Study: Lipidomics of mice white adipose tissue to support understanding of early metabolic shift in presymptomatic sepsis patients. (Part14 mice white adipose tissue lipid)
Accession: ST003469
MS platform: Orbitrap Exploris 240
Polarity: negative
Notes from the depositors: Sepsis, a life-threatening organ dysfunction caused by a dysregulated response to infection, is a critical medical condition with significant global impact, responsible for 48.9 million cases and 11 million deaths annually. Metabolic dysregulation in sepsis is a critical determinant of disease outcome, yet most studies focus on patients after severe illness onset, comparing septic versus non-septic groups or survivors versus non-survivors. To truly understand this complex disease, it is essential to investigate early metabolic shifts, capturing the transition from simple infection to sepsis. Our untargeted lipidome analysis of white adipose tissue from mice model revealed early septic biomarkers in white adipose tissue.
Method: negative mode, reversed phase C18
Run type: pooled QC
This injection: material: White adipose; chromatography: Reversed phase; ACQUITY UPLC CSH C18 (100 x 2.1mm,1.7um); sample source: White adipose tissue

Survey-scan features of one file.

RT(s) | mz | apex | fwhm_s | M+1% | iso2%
177 | 522.083 | 9.5e5 | 5 | - | -
177 | 749.044 | 7.5e5 | 10 | - | -
177 | 638.147 | 7.0e5 | 5 | - | -
177 | 753.044 | 6.5e5 | 6 | - | -
177 | 699.050 | 5.7e5 | 7 | - | -
177 | 738.081 | 5.6e5 | 7 | - | -
177 | 751.042 | 5.3e5 | 6 | - | -
177 | 339.075 | 4.9e5 | 5 | - | -
177 | 1270.230 | 4.7e5 | 6 | 109 | -
177 | 357.085 | 4.4e5 | 6 | - | -
178 | 649.126 | 1.7e6 | 11 | 34 | -
178 | 709.077 | 1.2e6 | 7 | - | -
178 | 203.074 | 8.7e5 | 6 | - | -
178 | 285.065 | 8.6e5 | 5 | - | -
178 | 699.124 | 4.7e5 | 9 | - | -
178 | 770.995 | 4.0e5 | 3 | - | -
179 | 728.121 | 3.4e6 | 9 | 43 | 14
179 | 1276.223 | 3.3e6 | 8 | - | -
179 | 655.068 | 3.2e6 | 6 | 56 | 42
179 | 1278.221 | 9.7e5 | 8 | - | -
179 | 701.074 | 5.5e5 | 5 | - | -
179 | 775.104 | 4.0e5 | 3 | - | -
180 | 742.052 | 4.2e5 | 9 | - | -
180 | 767.153 | 4.1e5 | 4 | - | -
181 | 731.991 | 3.6e5 | 2 | - | -
182 | 954.281 | 1.5e6 | 6 | 72 | 90
182 | 631.078 | 1.1e6 | 5 | 51 | 79
182 | 964.310 | 1.0e6 | 5 | 73 | 65
182 | 518.143 | 6.7e5 | 3 | - | -
182 | 520.139 | 5.8e5 | 3 | - | -
182 | 492.194 | 3.5e6 | 3 | 26 | 32
182 | 791.123 | 2.1e6 | 4 | 77 | 61
182 | 502.223 | 1.8e6 | 3 | 25 | -
182 | 473.270 | 1.1e6 | 3 | 32 | -
182 | 935.357 | 9.0e5 | 5 | 73 | 48
182 | 445.275 | 6.4e5 | 3 | - | -
182 | 393.278 | 5.1e5 | 3 | - | -
182 | 486.159 | 4.9e5 | 3 | - | -
183 | 421.226 | 1.1e6 | 4 | 19 | -
183 | 420.068 | 1.0e6 | 4 | 22 | -
183 | 1145.592 | 6.5e5 | 3 | 86 | 58
183 | 297.153 | 6.3e5 | 5 | - | -
183 | 594.395 | 6.0e5 | 4 | 56 | -
183 | 374.132 | 5.1e5 | 5 | 20 | 46
183 | 476.086 | 4.9e5 | 5 | 18 | 73
183 | 255.233 | 4.8e5 | 4 | - | -
183 | 417.207 | 4.6e5 | 4 | - | -
183 | 446.160 | 4.5e5 | 4 | - | -
183 | 265.148 | 3.7e5 | 4 | - | -
183 | 467.190 | 3.4e5 | 4 | - | -
183 | 312.172 | 3.3e5 | 3 | - | -
183 | 384.161 | 3.3e5 | 6 | - | -
184 | 416.074 | 3.3e6 | 4 | 16 | 84
184 | 206.973 | 2.2e6 | 13 | 5 | -
184 | 431.032 | 1.9e6 | 5 | 31 | 23
184 | 426.103 | 1.5e6 | 4 | 20 | 65
184 | 355.158 | 8.4e5 | 5 | 21 | -
184 | 440.155 | 5.4e5 | 4 | 26 | 76
184 | 282.995 | 5.2e5 | 7 | 20 | -
184 | 436.132 | 4.6e5 | 3 | - | -
184 | 221.889 | 4.5e5 | 4 | - | -
184 | 229.921 | 4.5e5 | 3 | - | -
184 | 219.845 | 4.3e5 | 5 | - | -
184 | 219.892 | 4.3e5 | 4 | - | -
184 | 867.121 | 4.1e5 | 4 | 66 | 59
184 | 636.337 | 3.6e5 | 3 | - | -
184 | 215.868 | 3.6e5 | 5 | - | -
184 | 369.050 | 3.5e5 | 8 | - | -
185 | 523.061 | 7.4e5 | 6 | 42 | 28
185 | 659.026 | 3.8e5 | 3 | - | -
186 | 726.123 | 3.1e6 | 3 | - | -
186 | 1273.226 | 3.6e5 | 3 | 124 | 78
187 | 744.047 | 3.6e6 | 3 | 59 | 70
187 | 727.120 | 2.4e6 | 3 | - | -
187 | 571.111 | 7.9e5 | 3 | 44 | 64
187 | 709.095 | 6.8e5 | 3 | - | -
187 | 729.995 | 6.4e5 | 3 | 58 | 77
187 | 711.066 | 6.0e5 | 3 | - | -
187 | 670.028 | 5.8e5 | 2 | - | -
187 | 860.113 | 3.6e5 | 3 | - | -
187 | 658.100 | 3.5e5 | 3 | - | -
187 | 808.113 | 3.3e5 | 3 | 66 | 80
188 | 518.142 | 2.1e6 | 3 | 25 | 88
188 | 781.094 | 6.5e5 | 3 | 56 | 65
188 | 522.136 | 6.0e5 | 2 | - | -
188 | 701.073 | 8.7e5 | 4 | 56 | 42
189 | 808.572 | 1.0e6 | 5 | - | -
189 | 579.070 | 4.1e5 | 7 | - | -
189 | 700.168 | 3.7e5 | 5 | 36 | -
189 | 393.277 | 2.9e6 | 3 | 27 | 30
189 | 821.116 | 1.1e6 | 5 | - | -
189 | 822.117 | 9.4e5 | 5 | 82 | 44
189 | 803.105 | 6.6e5 | 4 | 74 | 61
189 | 772.453 | 4.8e5 | 3 | 46 | -
189 | 941.050 | 3.4e5 | 4 | 60 | 58
189 | 639.556 | 3.3e5 | 3 | - | -
190 | 731.065 | 3.6e6 | 4 | 64 | 51
190 | 339.200 | 2.5e6 | 4 | 21 | -
190 | 281.249 | 2.5e6 | 5 | 18 | -
190 | 421.226 | 2.0e6 | 5 | 24 | -
